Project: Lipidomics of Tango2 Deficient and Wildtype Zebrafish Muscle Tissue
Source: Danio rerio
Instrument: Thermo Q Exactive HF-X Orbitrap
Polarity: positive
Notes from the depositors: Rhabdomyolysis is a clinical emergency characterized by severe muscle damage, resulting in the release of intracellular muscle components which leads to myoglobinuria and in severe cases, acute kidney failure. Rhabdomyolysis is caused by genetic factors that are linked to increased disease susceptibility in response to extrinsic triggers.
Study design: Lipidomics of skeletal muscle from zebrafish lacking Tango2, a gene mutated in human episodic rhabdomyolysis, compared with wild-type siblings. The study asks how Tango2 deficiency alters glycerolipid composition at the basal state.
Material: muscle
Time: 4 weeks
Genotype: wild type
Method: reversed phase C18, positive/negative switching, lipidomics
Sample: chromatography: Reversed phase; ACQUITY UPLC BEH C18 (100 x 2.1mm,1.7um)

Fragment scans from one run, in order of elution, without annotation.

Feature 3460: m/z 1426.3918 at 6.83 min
149.045 28.9 | 167.056 58.5 | 168.056 5.5 | 221.085 28.7 | 225.043 74.1 | 226.044 11.4 |
227.022 6.5 | 239.095 99.6 | 240.096 20.7 | 241.092 8.6 | 281.052 10.3 | 285.010 31.0 |
286.011 7.1 | 295.105 6.1 | 299.062 100.0 | 300.062 29.5 | 301.060 13.0 | 344.976 15.8 |
355.070 61.5 | 356.070 18.0 | 357.069 11.1 | 359.029 64.6 | 360.028 17.6 | 361.027 13.0 |
415.038 12.0 | 418.996 7.9 | 429.090 14.9 | 430.090 7.3

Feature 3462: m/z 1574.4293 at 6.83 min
149.045 35.4 | 167.056 57.1 | 221.084 36.1 | 222.087 6.1 | 225.043 74.6 | 226.044 11.8 |
227.022 8.9 | 239.095 97.4 | 240.096 17.0 | 241.095 8.7 | 281.052 13.6 | 285.010 29.7 |
286.010 9.8 | 299.062 100.0 | 300.065 18.7 | 301.059 12.4 | 341.017 7.1 | 344.976 15.4 |
355.070 57.9 | 356.072 17.4 | 357.066 7.9 | 359.029 57.5 | 360.029 15.9 | 361.027 10.3 |
415.036 12.7 | 419.003 7.3 | 429.088 9.2 | 705.999 11.0

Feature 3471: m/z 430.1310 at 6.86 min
97.011 100.0 | 430.131 5.7

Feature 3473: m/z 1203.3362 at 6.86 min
91.058 28.5 | 149.045 23.7 | 167.056 59.1 | 168.056 9.5 | 221.085 26.3 | 222.086 7.6 |
225.043 59.3 | 226.044 9.8 | 227.022 6.2 | 239.095 75.5 | 240.095 20.2 | 281.053 12.5 |
285.010 30.4 | 286.011 8.9 | 295.103 6.9 | 299.062 100.0 | 300.063 32.7 | 341.019 7.7 |
344.976 15.0 | 355.070 62.8 | 356.071 23.1 | 359.029 76.4 | 360.029 28.1 | 415.038 13.6 |
416.039 9.1 | 418.996 9.1 | 429.086 17.7 | 430.090 11.0

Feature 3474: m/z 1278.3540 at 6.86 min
91.058 18.2 | 149.045 29.8 | 167.056 54.0 | 221.085 22.9 | 225.043 51.9 | 226.044 12.6 |
227.021 6.3 | 227.044 5.9 | 239.095 81.4 | 240.096 17.0 | 241.093 7.5 | 281.052 11.4 |
285.010 29.2 | 286.011 7.8 | 299.062 100.0 | 300.062 24.4 | 301.060 19.1 | 344.976 14.1 |
355.071 45.6 | 356.069 23.6 | 357.069 14.7 | 359.029 57.1 | 360.028 17.9 | 361.027 19.2 |
415.038 13.4 | 416.038 7.6 | 418.994 8.8 | 429.091 11.1

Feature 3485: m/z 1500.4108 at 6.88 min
149.045 26.4 | 167.056 57.7 | 221.085 32.7 | 225.043 70.2 | 226.044 9.7 | 227.022 9.2 |
239.095 84.5 | 240.096 22.5 | 241.094 8.6 | 281.054 12.3 | 285.010 36.8 | 286.012 6.7 |
299.062 100.0 | 300.063 20.7 | 301.059 16.7 | 341.020 5.9 | 344.977 19.8 | 355.071 56.1 |
356.070 18.0 | 357.068 10.2 | 359.028 60.1 | 360.031 18.9 | 361.028 10.5 | 415.038 12.7 |
416.037 5.2 | 418.998 10.4 | 429.087 14.4 | 430.087 5.4

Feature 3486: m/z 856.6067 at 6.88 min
86.097 5.0 | 117.091 4.1 | 184.074 100.0 | 216.017 4.6

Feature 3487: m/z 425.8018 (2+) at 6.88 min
67.055 3.4 | 81.071 3.6 | 86.097 7.4 | 95.086 3.1 | 173.042 4.6 | 175.148 4.4 |
184.074 100.0 | 185.077 3.2 | 216.008 4.7 | 299.183 5.4 | 331.263 8.6 | 333.280 3.4 |
387.289 7.8 | 667.532 3.1

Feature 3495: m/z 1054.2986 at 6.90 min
73.048 45.9 | 91.058 30.8 | 149.045 28.7 | 167.056 39.1 | 215.236 26.1 | 221.085 22.1 |
225.043 44.8 | 227.022 4.9 | 239.095 70.4 | 268.981 3.2 | 281.051 10.7 | 285.010 29.5 |
295.103 3.6 | 299.062 100.0 | 341.020 6.3 | 342.998 3.2 | 344.977 15.4 | 355.070 71.8 |
359.029 59.0 | 373.081 3.0 | 400.985 5.5 | 415.037 16.3 | 418.996 9.8 | 429.091 13.9 |
489.054 3.1

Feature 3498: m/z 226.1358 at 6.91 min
151.088 0.6 | 208.125 0.9 | 226.136 100.0

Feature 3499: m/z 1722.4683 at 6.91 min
149.045 35.5 | 167.056 45.2 | 221.085 30.1 | 225.043 68.5 | 226.044 9.7 | 227.022 11.7 |
239.095 100.0 | 240.095 14.6 | 281.051 12.3 | 285.010 29.1 | 286.009 5.2 | 295.103 7.0 |
299.062 99.1 | 300.063 22.6 | 301.061 8.8 | 341.019 6.1 | 344.978 13.6 | 355.071 47.9 |
356.070 14.0 | 357.068 7.3 | 359.029 59.2 | 360.029 16.0 | 361.027 8.1 | 415.036 11.9 |
418.995 10.9 | 429.090 10.5 | 430.092 6.2 | 712.160 6.9

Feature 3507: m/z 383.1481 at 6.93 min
81.071 1.3 | 210.091 1.2 | 343.136 30.4 | 360.028 1.0 | 363.142 14.8 | 383.148 100.0

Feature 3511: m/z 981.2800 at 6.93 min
73.048 58.4 | 91.058 53.8 | 149.045 33.6 | 167.056 53.3 | 168.056 6.9 | 221.085 25.1 |
222.086 7.1 | 225.043 48.2 | 226.044 10.3 | 239.095 69.8 | 240.097 16.5 | 281.051 15.8 |
282.053 5.7 | 285.011 21.7 | 286.011 9.2 | 299.062 100.0 | 300.062 39.0 | 341.020 9.1 |
344.977 15.1 | 345.977 8.2 | 355.070 43.5 | 356.071 23.4 | 359.029 72.9 | 360.029 39.0 |
415.037 20.6 | 416.038 12.7 | 429.088 19.3 | 430.088 15.0

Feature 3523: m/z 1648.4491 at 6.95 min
149.045 24.9 | 167.055 52.2 | 221.085 26.5 | 225.043 72.8 | 226.044 13.7 | 227.021 7.3 |
239.095 100.0 | 240.096 16.3 | 241.093 7.1 | 281.052 13.4 | 285.009 28.6 | 286.010 5.8 |
299.062 92.5 | 300.063 20.4 | 301.060 11.7 | 344.978 10.5 | 355.070 47.2 | 356.071 17.7 |
359.029 60.6 | 360.029 18.2 | 361.029 7.0 | 415.038 11.4 | 416.037 5.1 | 418.996 8.9 |
429.090 11.1 | 430.092 4.6 | 712.443 6.7 | 712.588 5.1

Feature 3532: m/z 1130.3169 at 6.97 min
91.058 43.7 | 149.045 35.7 | 167.056 61.2 | 168.056 9.3 | 221.085 35.0 | 222.086 8.5 |
225.043 58.9 | 226.045 11.5 | 239.095 89.9 | 240.097 21.9 | 241.094 13.7 | 281.052 11.6 |
285.010 39.5 | 286.011 9.2 | 299.062 100.0 | 300.063 31.2 | 301.060 23.1 | 344.978 10.0 |
355.070 71.2 | 356.072 33.0 | 357.069 25.6 | 359.029 76.7 | 360.029 32.6 | 361.027 24.9 |
415.038 14.1 | 416.037 8.5 | 418.993 11.5 | 429.089 20.4

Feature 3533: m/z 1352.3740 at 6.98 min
149.045 31.2 | 167.056 61.3 | 216.948 14.6 | 221.085 33.4 | 222.086 6.9 | 225.043 64.7 |
226.044 11.3 | 239.095 97.5 | 240.096 16.9 | 241.094 10.4 | 281.051 16.9 | 285.010 35.4 |
286.011 7.2 | 299.062 100.0 | 300.062 32.4 | 301.060 15.1 | 341.022 8.2 | 344.976 12.3 |
355.070 61.6 | 356.072 20.0 | 357.067 12.4 | 359.029 63.7 | 360.029 24.6 | 361.027 14.7 |
415.036 14.5 | 418.997 8.6 | 429.088 14.7 | 430.090 7.6

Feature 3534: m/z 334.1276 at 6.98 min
274.109 3.4 | 294.115 100.0 | 314.121 76.8 | 334.128 35.5

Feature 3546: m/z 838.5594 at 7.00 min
86.097 6.9 | 125.000 3.4 | 184.074 100.0

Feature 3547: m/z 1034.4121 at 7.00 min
107.049 5.3 | 121.029 3.4 | 133.065 3.9 | 135.081 100.0 | 161.060 5.7 | 211.112 11.8 |
251.143 49.0 | 255.102 62.7 | 295.133 88.1 | 327.176 3.9 | 345.185 9.6 | 389.176 4.2 |
461.250 3.9 | 465.206 3.0 | 505.240 3.3 | 509.196 11.5 | 549.228 21.2 | 585.230 4.5 |
625.257 8.6 | 703.766 3.1 | 763.285 6.0 | 803.317 4.8 | 839.315 7.3 | 879.348 8.3 |
973.397 36.9

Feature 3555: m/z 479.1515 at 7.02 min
97.011 100.0 | 479.151 7.6

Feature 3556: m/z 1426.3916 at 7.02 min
149.045 27.1 | 167.056 53.7 | 217.920 10.8 | 221.085 27.7 | 225.043 68.9 | 226.044 14.5 |
239.095 86.9 | 240.096 19.5 | 241.093 10.5 | 281.051 12.9 | 285.010 29.1 | 295.104 5.9 |
299.062 100.0 | 300.062 25.9 | 301.060 13.7 | 341.018 6.5 | 344.976 13.6 | 355.071 57.9 |
356.071 19.6 | 357.069 10.7 | 359.029 68.5 | 360.031 25.4 | 361.028 12.3 | 415.036 12.2 |
416.036 6.7 | 418.995 9.3 | 429.089 14.9 | 430.088 6.0

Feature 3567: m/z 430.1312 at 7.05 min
97.011 100.0 | 430.132 5.8

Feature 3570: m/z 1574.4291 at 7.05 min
149.045 31.2 | 167.056 57.9 | 168.056 7.7 | 216.373 26.5 | 221.085 24.3 | 225.043 81.5 |
226.043 16.0 | 227.021 8.3 | 239.095 95.4 | 240.096 15.2 | 241.092 7.9 | 281.051 15.1 |
285.010 31.4 | 286.012 8.8 | 299.062 100.0 | 300.063 25.1 | 301.059 8.3 | 341.019 8.2 |
344.976 16.1 | 355.071 52.4 | 356.070 15.8 | 357.068 10.8 | 359.029 59.2 | 360.029 15.4 |
361.027 12.2 | 415.038 10.3 | 418.995 12.2 | 429.089 13.2

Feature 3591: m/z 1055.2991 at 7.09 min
73.047 63.3 | 91.058 33.1 | 149.045 28.4 | 167.055 47.7 | 168.057 5.4 | 221.085 21.2 |
222.086 5.3 | 225.043 46.4 | 226.044 11.0 | 227.023 6.1 | 239.095 72.2 | 240.096 18.4 |
281.052 12.8 | 285.010 38.5 | 286.010 10.0 | 299.062 100.0 | 300.062 39.6 | 341.018 7.8 |
344.978 16.9 | 355.070 75.7 | 356.071 38.4 | 359.029 49.8 | 360.028 27.5 | 415.038 16.5 |
416.037 10.3 | 418.995 8.5 | 429.089 9.6 | 430.088 7.3

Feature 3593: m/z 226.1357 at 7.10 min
151.089 0.7 | 208.126 0.8 | 226.136 100.0

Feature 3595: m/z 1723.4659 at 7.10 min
149.045 32.7 | 167.056 51.8 | 221.085 33.5 | 222.086 11.2 | 225.043 81.0 | 226.044 16.0 |
227.023 10.2 | 239.095 100.0 | 240.096 28.1 | 241.094 10.2 | 281.050 14.5 | 285.010 33.4 |
286.012 7.7 | 287.008 6.7 | 299.062 92.6 | 300.062 30.2 | 301.060 15.6 | 344.978 12.0 |
355.071 50.8 | 356.072 21.4 | 357.069 9.7 | 359.029 60.1 | 360.029 22.2 | 361.026 14.4 |
415.038 9.6 | 418.995 7.5 | 429.089 10.5 | 712.684 8.5

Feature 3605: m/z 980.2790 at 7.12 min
73.048 42.0 | 91.058 36.7 | 149.045 29.7 | 167.056 39.1 | 207.034 3.0 | 221.084 21.7 |
225.043 37.4 | 227.024 3.7 | 239.095 60.6 | 281.052 13.2 | 285.010 23.3 | 299.062 100.0 |
341.017 10.3 | 344.977 14.7 | 355.070 47.1 | 359.029 75.8 | 400.985 3.2 | 415.036 23.1 |
418.995 7.9 | 429.091 16.8

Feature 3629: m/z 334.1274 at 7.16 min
274.109 3.6 | 294.115 100.0 | 314.121 73.5 | 334.128 35.5

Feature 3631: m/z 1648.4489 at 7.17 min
149.045 30.9 | 167.056 53.4 | 221.085 33.6 | 222.085 6.3 | 225.043 72.4 | 226.044 13.5 |
227.022 6.7 | 239.095 95.3 | 240.096 20.4 | 281.052 13.0 | 285.009 28.4 | 295.102 6.8 |
299.062 100.0 | 300.061 23.0 | 301.062 10.8 | 341.019 6.5 | 344.978 12.4 | 355.071 59.1 |
356.072 16.4 | 359.029 57.0 | 360.030 16.7 | 361.027 11.4 | 415.038 12.8 | 416.038 7.6 |
418.997 9.0 | 429.089 15.6 | 430.089 7.6 | 712.209 8.1

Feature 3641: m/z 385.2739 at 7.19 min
55.055 17.3 | 57.034 27.7 | 67.055 100.0 | 69.071 20.2 | 79.055 83.3 | 81.071 70.6 |
91.055 72.8 | 93.070 95.6 | 95.086 59.7 | 105.070 79.5 | 107.086 39.7 | 109.102 19.1 |
117.070 41.1 | 119.086 46.0 | 121.102 24.0 | 129.070 12.9 | 131.086 52.9 | 133.101 34.6 |
135.117 12.8 | 143.086 16.5 | 145.101 33.5 | 147.117 16.3 | 157.101 11.2 | 159.117 18.9 |
171.117 10.8 | 324.326 9.5 | 345.141 16.3 | 385.278 72.1

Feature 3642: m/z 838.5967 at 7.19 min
86.097 6.3 | 184.074 100.0

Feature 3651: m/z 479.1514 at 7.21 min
97.011 100.0 | 479.152 7.4

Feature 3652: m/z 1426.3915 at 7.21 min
149.045 30.4 | 167.056 61.1 | 216.881 22.9 | 221.085 31.8 | 225.043 60.5 | 226.043 13.5 |
227.022 8.2 | 239.095 99.8 | 240.096 16.9 | 241.093 9.0 | 281.050 13.7 | 285.010 27.0 |
299.062 100.0 | 300.063 25.7 | 301.059 13.3 | 341.019 9.6 | 344.976 12.9 | 355.070 56.6 |
356.069 16.9 | 357.068 11.8 | 359.029 74.4 | 360.030 20.0 | 361.028 13.0 | 415.034 16.0 |
416.036 6.8 | 418.995 11.2 | 429.089 13.6 | 430.089 6.6

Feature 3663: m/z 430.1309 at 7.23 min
97.011 100.0 | 430.131 5.3

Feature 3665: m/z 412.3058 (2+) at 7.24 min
58.066 4.0 | 62.061 5.6 | 81.071 14.2 | 84.081 4.0 | 102.092 7.9 | 123.117 52.8 |
140.144 8.5 | 145.050 10.3 | 162.076 4.5 | 184.074 8.5 | 184.134 13.4 | 202.108 75.7 |
203.110 4.0 | 283.263 44.0 | 284.187 5.0 | 284.268 6.2 | 312.254 100.0 | 312.755 29.8 |
324.216 8.7 | 325.259 5.0 | 340.321 60.4 | 341.245 8.4 | 341.323 9.4 | 402.211 11.3 |
412.305 24.2 | 540.427 11.1 | 583.469 7.9 | 712.398 4.2

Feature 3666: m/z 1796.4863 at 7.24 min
149.045 30.0 | 167.056 44.4 | 221.085 34.2 | 222.085 6.0 | 225.043 73.4 | 226.044 11.5 |
227.022 7.7 | 239.095 98.0 | 240.096 19.2 | 241.094 6.3 | 281.052 11.7 | 283.032 5.7 |
285.009 27.7 | 286.010 6.6 | 295.104 8.8 | 299.062 100.0 | 300.063 21.8 | 301.061 9.3 |
341.019 6.9 | 344.978 15.7 | 355.070 53.0 | 356.072 13.5 | 359.029 57.6 | 360.031 15.1 |
361.030 7.2 | 415.038 12.4 | 418.996 7.7 | 429.089 10.5

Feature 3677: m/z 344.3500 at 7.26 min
241.236 0.9 | 344.350 100.0

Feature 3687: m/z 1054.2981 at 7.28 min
73.047 51.7 | 91.058 28.0 | 149.045 28.8 | 167.056 41.4 | 221.085 25.5 | 225.043 42.1 |
227.022 4.8 | 239.095 72.7 | 268.979 3.9 | 281.052 13.5 | 285.010 34.7 | 299.062 100.0 |
341.019 8.6 | 342.999 4.6 | 344.977 20.9 | 355.070 83.0 | 359.029 64.4 | 373.081 3.9 |
400.986 7.2 | 415.037 20.1 | 418.997 11.5 | 429.089 12.3 | 503.106 3.0 | 706.366 3.7 |
706.499 4.5

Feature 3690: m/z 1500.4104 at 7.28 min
149.045 34.6 | 167.056 54.0 | 217.338 10.5 | 217.364 10.6 | 221.084 33.7 | 225.043 72.6 |
226.044 12.8 | 227.020 6.5 | 227.043 5.8 | 239.095 96.0 | 240.096 19.5 | 241.092 6.9 |
281.051 11.1 | 285.010 29.4 | 299.062 100.0 | 300.064 28.5 | 301.060 9.8 | 344.977 10.6 |
355.070 47.6 | 356.071 17.8 | 357.067 9.2 | 359.029 56.1 | 360.029 25.7 | 361.026 10.2 |
373.080 6.3 | 415.036 15.3 | 418.995 8.9 | 429.089 12.4

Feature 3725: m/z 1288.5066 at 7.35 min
107.049 8.7 | 133.065 5.2 | 135.081 100.0 | 161.061 5.4 | 211.112 12.2 | 217.937 6.1 |
251.143 53.1 | 255.102 50.2 | 295.133 79.3 | 327.174 3.7 | 345.185 12.7 | 389.176 4.1 |
415.156 3.3 | 461.248 4.7 | 465.209 3.2 | 509.195 8.5 | 549.228 18.1 | 625.260 6.5 |
763.291 3.5 | 803.326 3.4 | 839.322 5.3 | 879.355 7.9 | 1093.418 6.7 | 1133.465 5.1 |
1227.493 61.1

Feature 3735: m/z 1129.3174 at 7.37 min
91.058 41.0 | 149.045 29.9 | 167.056 56.3 | 168.057 6.5 | 221.084 26.8 | 222.086 5.8 |
225.043 62.0 | 226.044 13.4 | 239.095 95.4 | 240.096 19.3 | 281.051 14.8 | 285.010 37.4 |
286.011 12.0 | 299.062 100.0 | 300.063 32.6 | 341.019 9.7 | 344.978 16.6 | 345.976 6.8 |
355.070 77.8 | 356.071 36.6 | 359.029 76.6 | 360.030 36.4 | 415.036 16.4 | 416.038 9.4 |
418.994 13.4 | 419.996 7.3 | 429.089 24.3 | 430.088 13.8

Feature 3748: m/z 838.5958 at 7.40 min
86.097 6.6 | 184.074 100.0

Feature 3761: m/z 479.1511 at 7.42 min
97.011 100.0 | 479.152 6.8

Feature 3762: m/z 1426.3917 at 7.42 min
149.045 30.3 | 167.056 54.6 | 168.057 7.1 | 217.219 25.2 | 221.085 25.4 | 222.086 8.2 |
225.043 61.9 | 226.044 12.9 | 227.022 9.6 | 239.095 99.7 | 240.096 20.4 | 241.092 9.3 |
281.053 12.0 | 285.009 32.4 | 286.010 9.2 | 299.062 100.0 | 300.064 21.6 | 301.061 16.7 |
341.018 7.3 | 344.977 15.1 | 355.071 71.0 | 356.071 20.2 | 357.069 14.6 | 359.029 64.5 |
360.028 23.6 | 361.027 14.1 | 415.034 16.9 | 429.089 15.2

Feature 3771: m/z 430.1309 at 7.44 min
97.011 100.0 | 430.132 5.5

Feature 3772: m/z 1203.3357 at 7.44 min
91.058 27.9 | 149.045 25.5 | 167.056 49.7 | 168.057 7.4 | 221.085 21.7 | 222.086 8.1 |
225.043 51.9 | 226.044 9.2 | 227.022 6.2 | 239.095 76.2 | 240.096 20.2 | 281.051 11.2 |
285.010 30.7 | 286.010 5.2 | 299.062 100.0 | 300.063 27.0 | 341.019 7.1 | 344.977 14.8 |
345.978 6.4 | 355.070 52.9 | 356.071 23.6 | 359.029 72.5 | 360.029 27.8 | 415.037 15.9 |
416.037 5.9 | 418.997 8.9 | 429.089 18.0 | 430.093 7.5

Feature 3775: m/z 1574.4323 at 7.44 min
149.045 35.3 | 167.056 63.8 | 184.074 10.2 | 221.085 34.1 | 225.043 72.3 | 226.044 10.0 |
227.023 11.6 | 239.095 100.0 | 240.095 16.6 | 241.094 9.2 | 281.051 15.6 | 285.010 29.1 |
286.011 8.1 | 299.062 98.4 | 300.063 29.2 | 301.059 16.0 | 344.977 16.0 | 355.070 60.9 |
356.071 19.5 | 357.070 8.7 | 359.029 67.7 | 360.030 21.7 | 361.029 8.9 | 415.038 13.2 |
418.996 9.6 | 429.090 14.2 | 430.091 7.3 | 710.655 11.5

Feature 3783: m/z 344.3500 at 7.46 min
216.797 1.5 | 216.828 0.6 | 344.350 100.0

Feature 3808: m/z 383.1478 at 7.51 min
81.071 1.1 | 109.102 0.9 | 210.090 1.3 | 343.136 28.4 | 363.142 13.9 | 383.148 100.0

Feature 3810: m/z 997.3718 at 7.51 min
123.118 10.0 | 205.931 9.7 | 604.539 9.8 | 702.754 15.2 | 997.369 100.0

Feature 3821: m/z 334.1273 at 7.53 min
274.109 4.0 | 294.115 100.0 | 314.121 73.7 | 334.128 33.9
